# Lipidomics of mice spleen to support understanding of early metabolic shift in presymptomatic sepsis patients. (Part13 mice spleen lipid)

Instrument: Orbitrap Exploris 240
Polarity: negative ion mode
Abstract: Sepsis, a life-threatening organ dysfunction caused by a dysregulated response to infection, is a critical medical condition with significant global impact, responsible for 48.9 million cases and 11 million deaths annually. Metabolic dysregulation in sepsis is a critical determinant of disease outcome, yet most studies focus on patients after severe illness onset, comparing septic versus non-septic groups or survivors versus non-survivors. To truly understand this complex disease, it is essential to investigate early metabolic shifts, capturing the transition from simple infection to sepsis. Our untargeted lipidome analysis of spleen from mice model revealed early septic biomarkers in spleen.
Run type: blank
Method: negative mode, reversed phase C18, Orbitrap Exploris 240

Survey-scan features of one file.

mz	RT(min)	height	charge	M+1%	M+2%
427.862	20.62	2.3e4	-	-	-
546.182	20.63	5.4e4	-	-	-
490.824	20.63	2.8e4	-	-	-
288.936	20.63	2.6e4	-	-	-
452.884	20.63	2.5e4	-	-	-
381.868	20.64	3.4e4	-	-	-
284.899	20.64	3.0e4	-	-	-
612.849	20.64	2.9e4	-	-	-
756.821	20.64	2.8e4	-	-	-
383.143	20.64	2.8e4	-	-	-
730.178	20.64	2.6e4	-	-	-
721.803	20.65	4.6e4	-	-	-
341.049	20.65	3.8e4	-	-	-
586.811	20.65	2.6e4	-	-	-
864.797	20.65	2.4e4	-	-	-
383.865	20.67	4.4e4	-	-	-
381.958	20.67	2.7e4	-	-	-
760.777	20.67	2.7e4	-	-	-
328.904	20.67	2.6e4	-	-	-
388.891	20.67	2.5e4	-	-	-
315.041	20.68	4.8e4	-	-	-
825.823	20.68	3.7e4	-	-	-
856.765	20.68	3.6e4	-	-	-
622.878	20.68	3.3e4	-	-	-
604.196	20.68	3.3e4	-	-	-
485.910	20.68	2.9e4	-	-	-
594.123	20.68	2.8e4	-	-	-
710.824	20.68	2.5e4	-	-	-
529.869	20.69	4.7e4	-	-	-
692.848	20.69	3.0e4	-	-	-
694.786	20.69	3.0e4	1	63	-
325.906	20.70	5.7e4	-	-	-
743.139	20.70	3.5e4	-	-	-
609.557	20.70	2.9e4	-	-	-
725.877	20.70	2.8e4	-	-	-
655.814	20.70	2.5e4	-	-	-
254.101	20.70	2.4e4	-	-	-
934.782	20.71	4.0e4	-	-	-
489.214	20.71	3.1e4	-	-	-
606.195	20.71	2.7e4	-	-	-
252.916	20.71	2.4e4	-	-	-
493.852	20.72	5.4e4	-	-	-
660.840	20.72	3.3e4	-	-	-
486.903	20.72	2.9e4	-	-	-
353.200	20.72	2.7e4	-	-	-
340.899	20.72	2.6e4	-	-	-
651.106	20.72	2.6e4	-	-	-
443.897	20.72	2.3e4	-	-	-
410.956	20.73	3.0e4	-	-	-
239.067	20.73	2.9e4	-	-	-
588.827	20.73	2.5e4	-	-	-
877.837	20.74	4.1e4	-	-	-
515.132	20.74	3.7e4	-	-	-
266.968	20.74	3.1e4	-	-	-
732.815	20.74	3.0e4	-	-	-
456.132	20.74	3.0e4	-	-	-
871.817	20.74	2.5e4	-	-	-
935.797	20.75	3.4e4	-	-	-
342.969	20.75	3.2e4	-	-	-
922.819	20.75	3.2e4	-	-	-
558.811	20.75	3.1e4	-	-	-
657.827	20.75	2.4e4	-	-	-
449.855	20.76	3.3e4	-	-	-
206.942	20.78	3.7e4	-	-	-
516.827	20.78	3.5e4	-	-	-
543.162	20.78	3.1e4	-	-	-
370.886	20.78	3.1e4	-	-	-
528.852	20.78	2.8e4	-	-	-
204.980	20.78	2.6e4	-	-	-
293.884	20.78	2.6e4	-	-	-
460.864	20.78	2.5e4	-	-	-
514.164	20.79	4.3e4	-	-	-
463.896	20.79	3.5e4	-	-	-
626.798	20.79	3.2e4	-	-	-
370.002	20.79	2.6e4	-	-	-
611.861	20.79	2.3e4	-	-	-
629.828	20.80	3.3e4	-	-	-
587.827	20.80	2.3e4	-	-	-
656.813	20.81	4.2e4	-	-	-
351.942	20.81	3.2e4	-	-	-
666.060	20.81	3.0e4	-	-	-
883.785	20.81	2.8e4	-	-	-
524.866	20.82	4.2e4	-	-	-
728.828	20.82	3.8e4	-	-	-
523.850	20.82	3.0e4	-	-	-
298.156	20.82	2.9e4	-	-	-
1002.770	20.82	2.7e4	-	-	-
574.177	20.82	2.7e4	-	-	-
688.833	20.82	2.7e4	-	-	-
344.135	20.82	2.7e4	-	-	-
976.765	20.82	2.4e4	-	-	-
327.180	20.82	2.4e4	-	-	-
586.811	20.82	2.4e4	-	-	-
221.903	20.82	2.3e4	-	-	-
243.954	20.83	5.7e4	-	-	-
770.865	20.83	4.1e4	-	-	-
507.121	20.83	3.3e4	-	-	-
912.787	20.83	3.2e4	-	-	-
369.127	20.83	2.9e4	-	-	-
944.809	20.83	2.8e4	-	-	-
228.846	20.84	2.7e4	-	-	-
505.137	20.84	2.7e4	-	-	-
803.832	20.84	2.4e4	-	-	-
756.822	20.84	2.3e4	-	-	-
265.886	20.84	2.3e4	-	-	-
552.822	20.85	3.6e4	-	-	-
452.884	20.85	3.6e4	-	-	-
466.161	20.85	2.9e4	-	-	-
353.200	20.85	2.9e4	-	-	-
307.922	20.85	2.8e4	-	-	-
617.227	20.85	2.6e4	-	-	-
730.179	20.85	2.5e4	-	-	-
422.230	20.85	2.5e4	-	-	-
718.801	20.85	2.4e4	-	-	-
909.784	20.86	3.2e4	-	-	-
732.817	20.86	3.2e4	-	-	-
857.775	20.86	3.1e4	-	-	-
746.790	20.86	2.9e4	-	-	-
592.854	20.87	2.8e4	-	-	-
505.102	20.87	2.3e4	-	-	-
317.965	20.89	3.3e4	-	-	-
359.973	20.89	2.7e4	-	-	-
436.895	20.90	2.5e4	-	-	-
924.753	20.91	3.2e4	-	-	-
475.858	20.91	3.0e4	-	-	-
594.123	20.91	2.6e4	-	-	-
604.197	20.91	2.6e4	-	-	-
385.953	20.91	2.3e4	-	-	-
282.941	20.92	3.6e4	-	-	-
456.132	20.92	2.7e4	-	-	-
427.862	20.93	2.9e4	-	-	-
384.862	20.93	2.6e4	-	-	-
622.878	20.93	2.6e4	-	-	-
349.911	20.94	3.3e4	-	-	-
361.872	20.95	4.5e4	-	-	-
769.797	20.95	4.1e4	-	-	-
883.782	20.95	3.6e4	-	-	-
239.067	20.95	2.6e4	-	-	-
240.059	20.95	2.6e4	-	-	-
793.802	20.96	2.9e4	-	-	-
478.390	20.97	5.0e4	-	-	-
639.856	20.97	5.0e4	-	-	-
318.937	20.97	3.5e4	-	-	-
561.840	20.97	3.5e4	-	-	-
650.813	20.97	2.9e4	-	-	-
656.812	20.97	2.5e4	-	-	-
376.952	20.98	5.5e4	-	-	-
216.937	20.98	4.8e4	-	-	-
679.819	20.98	4.1e4	-	-	-
747.804	20.98	3.6e4	-	-	-
815.793	20.98	3.4e4	-	-	-
772.801	20.99	5.6e4	-	-	-
638.824	20.99	5.0e4	-	-	-
583.891	20.99	4.9e4	-	-	-
709.840	20.99	4.0e4	-	-	-
247.983	20.99	3.9e4	-	-	-
856.766	20.99	3.9e4	-	-	-
635.820	20.99	3.4e4	-	-	-
543.873	20.99	3.4e4	-	-	-
543.846	20.99	3.3e4	-	-	-
760.777	21.01	4.9e4	-	-	-
599.870	21.01	4.8e4	-	-	-
924.753	21.01	4.5e4	-	-	-
318.952	21.01	4.0e4	-	-	-
620.810	21.01	3.8e4	-	-	-
591.837	21.02	5.6e4	-	-	-
886.776	21.02	5.3e4	-	-	-
810.840	21.02	5.2e4	-	-	-
732.816	21.02	5.2e4	-	-	-
455.862	21.02	4.5e4	-	-	-
369.904	21.02	4.2e4	-	-	-
742.851	21.03	5.7e4	-	-	-
1042.816	21.03	5.7e4	-	-	-
1086.736	21.03	5.3e4	-	-	-
1067.743	21.03	4.3e4	-	-	-
600.853	21.03	4.3e4	-	-	-
404.881	21.03	4.2e4	-	-	-
606.874	21.04	5.8e4	-	-	-
1110.734	21.04	5.4e4	-	-	-
227.496	21.04	4.9e4	-	-	-
668.840	21.04	4.2e4	-	-	-
861.779	21.04	4.1e4	-	-	-
735.841	21.04	4.1e4	-	-	-
484.871	21.04	4.0e4	-	-	-
645.855	21.04	3.6e4	-	-	-
750.804	21.05	5.3e4	-	-	-
682.817	21.05	5.2e4	-	-	-
227.493	21.05	4.7e4	-	-	-
713.842	21.05	3.9e4	-	-	-
642.836	21.05	3.7e4	-	-	-
542.840	21.06	5.1e4	-	-	-
1012.733	21.06	5.0e4	-	-	-
1068.746	21.06	4.9e4	-	-	-
674.863	21.06	4.4e4	-	-	-
816.788	21.06	4.1e4	-	-	-
960.723	21.06	3.9e4	-	-	-
906.777	21.07	5.5e4	-	-	-
393.893	21.07	5.4e4	-	-	-
432.926	21.07	5.2e4	-	-	-
326.904	21.07	5.2e4	-	-	-
678.812	21.07	4.9e4	-	-	-
395.908	21.07	4.5e4	-	-	-
667.853	21.07	4.4e4	-	-	-
770.800	21.07	4.4e4	-	-	-
630.872	21.07	4.2e4	-	-	-
720.793	21.07	3.5e4	-	-	-
411.881	21.08	4.5e4	-	-	-
523.850	21.08	4.0e4	-	-	-
796.799	21.09	5.0e4	-	-	-
808.771	21.09	4.3e4	-	-	-
858.771	21.09	3.4e4	-	-	-
786.780	21.10	5.5e4	-	-	-
377.857	21.10	3.5e4	-	-	-
922.757	21.12	5.6e4	-	-	-
391.887	21.12	5.6e4	-	-	-
631.820	21.12	3.7e4	-	-	-
604.811	21.12	3.4e4	-	-	-
556.869	21.12	3.1e4	-	-	-
828.759	21.12	2.9e4	-	-	-
835.781	21.12	2.9e4	-	-	-
842.794	21.13	4.7e4	-	-	-
243.947	21.13	3.3e4	-	-	-
761.777	21.13	3.3e4	-	-	-
643.789	21.13	3.3e4	-	-	-
493.900	21.13	3.2e4	-	-	-
734.767	21.13	3.1e4	-	-	-
713.844	21.13	2.4e4	-	-	-
634.826	21.14	5.0e4	-	-	-
984.722	21.14	4.9e4	-	-	-
702.813	21.14	4.8e4	-	-	-
501.859	21.14	4.5e4	-	-	-
232.922	21.14	3.4e4	-	-	-
381.859	21.14	3.0e4	-	-	-
400.783	21.14	2.7e4	-	-	-
854.769	21.15	5.0e4	-	-	-
541.839	21.15	3.9e4	-	-	-
563.834	21.15	3.8e4	-	-	-
614.828	21.15	3.5e4	-	-	-
494.897	21.15	2.3e4	-	-	-
368.889	21.16	4.9e4	-	-	-
672.798	21.16	3.5e4	-	-	-
206.942	21.16	2.6e4	-	-	-
568.834	21.16	2.5e4	-	-	-
724.749	21.16	2.4e4	-	-	-
900.763	21.17	4.8e4	-	-	-
916.737	21.17	4.1e4	-	-	-
764.785	21.17	3.7e4	-	-	-
802.758	21.17	3.4e4	-	-	-
932.711	21.17	3.3e4	-	-	-
870.739	21.17	3.3e4	-	-	-
864.727	21.17	3.2e4	-	-	-
698.795	21.17	3.1e4	-	-	-
609.826	21.17	2.9e4	-	-	-
202.940	21.17	2.6e4	-	-	-
531.756	21.18	5.3e4	-	-	-
237.954	21.18	5.0e4	-	-	-
497.865	21.18	2.9e4	-	-	-
718.792	21.19	5.7e4	-	-	-
430.866	21.19	4.9e4	-	-	-
848.750	21.19	4.6e4	-	-	-
1046.693	21.19	3.3e4	-	-	-
536.823	21.19	2.8e4	-	-	-
525.866	21.19	2.6e4	-	-	-
962.730	21.19	2.5e4	-	-	-
289.949	21.20	2.8e4	-	-	-
235.827	21.22	5.7e4	-	-	-
203.060	21.22	5.4e4	-	-	-
427.858	21.22	5.4e4	-	-	-
605.756	21.22	5.3e4	-	-	-
222.028	21.22	5.2e4	-	-	-
213.873	21.22	4.9e4	-	-	-
780.763	21.22	4.6e4	-	-	-
306.909	21.22	4.4e4	-	-	-
425.913	21.22	4.2e4	-	-	-
634.762	21.22	4.0e4	-	-	-
593.122	21.22	3.8e4	-	-	-
254.924	21.22	3.6e4	-	-	-
796.740	21.22	3.6e4	-	-	-
295.044	21.22	3.1e4	-	-	-
823.749	21.22	2.8e4	-	-	-
273.960	21.23	4.7e4	-	-	-
498.850	21.23	3.7e4	-	-	-
441.892	21.23	3.0e4	-	-	-
932.714	21.24	4.2e4	-	-	-
625.803	21.24	3.9e4	-	-	-
904.765	21.24	3.4e4	-	-	-
852.753	21.24	3.3e4	-	-	-
412.809	21.24	2.4e4	-	-	-
473.851	21.25	4.1e4	-	-	-
836.778	21.26	5.2e4	-	-	-
628.809	21.26	4.9e4	-	-	-
696.797	21.26	4.8e4	-	-	-
530.806	21.26	3.4e4	-	-	-
820.801	21.26	3.2e4	-	-	-
300.902	21.26	3.2e4	-	-	-
637.772	21.26	2.9e4	-	-	-
354.913	21.26	2.5e4	-	-	-
598.792	21.26	2.3e4	-	-	-
640.834	21.27	2.3e4	-	-	-
790.782	21.28	3.8e4	-	-	-
275.906	21.28	3.4e4	-	-	-
592.776	21.28	3.4e4	-	-	-
832.708	21.28	3.3e4	-	-	-
507.816	21.28	2.7e4	-	-	-
359.871	21.29	3.3e4	-	-	-
487.883	21.29	3.0e4	-	-	-
758.768	21.31	3.6e4	-	-	-
304.902	21.31	2.7e4	-	-	-
575.803	21.31	2.6e4	-	-	-
420.892	21.32	3.2e4	-	-	-
708.760	21.32	2.5e4	-	-	-
458.861	21.32	2.5e4	-	-	-
826.755	21.33	4.0e4	-	-	-
817.732	21.33	3.5e4	-	-	-
814.783	21.33	3.3e4	-	-	-
254.856	21.33	2.3e4	-	-	-
219.950	21.34	2.7e4	-	-	-
790.723	21.34	2.6e4	-	-	-
972.692	21.35	3.5e4	-	-	-
752.814	21.36	4.5e4	-	-	-
323.997	21.36	3.4e4	-	-	-
322.844	21.36	2.7e4	-	-	-
612.771	21.36	2.4e4	-	-	-
988.665	21.36	2.4e4	-	-	-
820.737	21.37	3.5e4	-	-	-
569.785	21.37	3.1e4	-	-	-
304.870	21.37	2.7e4	-	-	-
436.876	21.37	2.3e4	-	-	-
346.881	21.38	3.0e4	-	-	-
639.837	21.41	2.9e4	-	-	-
764.722	21.41	2.8e4	-	-	-
227.494	21.41	2.8e4	-	-	-
810.713	21.41	2.6e4	-	-	-
246.965	21.41	2.4e4	-	-	-
606.811	21.41	2.3e4	-	-	-
686.772	21.41	2.3e4	-	-	-
571.851	21.42	3.6e4	-	-	-
696.794	21.42	3.3e4	-	-	-
752.751	21.42	3.0e4	-	-	-
574.839	21.43	3.2e4	-	-	-
755.761	21.45	3.8e4	-	-	-
966.674	21.46	3.2e4	-	-	-
700.744	21.46	2.3e4	-	-	-
746.797	21.47	4.1e4	-	-	-
780.702	21.47	3.6e4	-	-	-
728.752	21.47	2.7e4	-	-	-
712.718	21.47	2.7e4	-	-	-
790.721	21.47	2.7e4	-	-	-
848.685	21.48	2.3e4	-	-	-
300.902	21.48	2.3e4	-	-	-
280.905	21.50	2.8e4	-	-	-
506.852	21.50	2.6e4	-	-	-
722.734	21.50	2.4e4	-	-	-
609.761	21.51	3.1e4	-	-	-
988.667	21.51	3.0e4	-	-	-
631.818	21.51	2.6e4	-	-	-
515.850	21.51	2.4e4	-	-	-
531.840	21.52	2.9e4	-	-	-
904.705	21.53	4.4e4	-	-	-
312.856	21.53	2.5e4	-	-	-
577.085	21.53	2.4e4	-	-	-
587.836	21.54	2.9e4	-	-	-
644.730	21.54	2.6e4	-	-	-
555.871	21.54	2.5e4	-	-	-
554.806	21.55	3.5e4	-	-	-
257.955	21.56	3.6e4	-	-	-
419.896	21.57	3.0e4	-	-	-
712.715	21.57	2.9e4	-	-	-
580.802	21.57	2.5e4	-	-	-
289.949	21.57	2.4e4	-	-	-
637.771	21.58	3.8e4	-	-	-
680.756	21.58	3.2e4	-	-	-
301.863	21.58	2.7e4	-	-	-
220.814	21.58	2.6e4	-	-	-
218.778	21.58	2.5e4	-	-	-
293.884	21.60	5.5e4	-	-	-
238.875	21.60	4.8e4	-	-	-
323.900	21.60	3.0e4	-	-	-
297.908	21.60	2.9e4	-	-	-
569.786	21.60	2.5e4	-	-	-
379.936	21.60	2.4e4	-	-	-
367.907	21.60	2.3e4	-	-	-
285.853	21.61	2.5e4	-	-	-
892.731	21.62	3.1e4	-	-	-
452.802	21.62	3.0e4	-	-	-
291.200	21.62	2.8e4	-	-	-
494.245	21.63	2.7e4	-	-	-
362.934	21.64	2.3e4	-	-	-
306.909	21.67	2.8e4	-	-	-
824.743	21.69	2.5e4	-	-	-
696.734	21.71	2.6e4	-	-	-
277.184	21.72	2.5e4	-	-	-
712.718	21.74	3.0e4	-	-	-
654.746	21.74	2.7e4	-	-	-
304.902	21.74	2.4e4	-	-	-
316.827	21.74	2.3e4	-	-	-
966.677	21.75	2.7e4	-	-	-
566.775	21.79	3.0e4	-	-	-
233.915	21.79	2.8e4	-	-	-
650.790	21.80	2.9e4	-	-	-
778.747	21.80	2.6e4	-	-	-
644.729	21.81	2.4e4	-	-	-
790.723	21.82	2.4e4	-	-	-
429.047	21.82	2.3e4	-	-	-
462.818	21.84	2.5e4	-	-	-
649.806	21.87	2.8e4	-	-	-
817.730	21.88	2.9e4	-	-	-
650.747	21.90	3.1e4	-	-	-
592.837	21.90	2.6e4	-	-	-
765.718	21.91	2.4e4	-	-	-
327.860	21.91	2.4e4	-	-	-
636.810	21.92	2.6e4	-	-	-
514.772	21.94	3.2e4	-	-	-
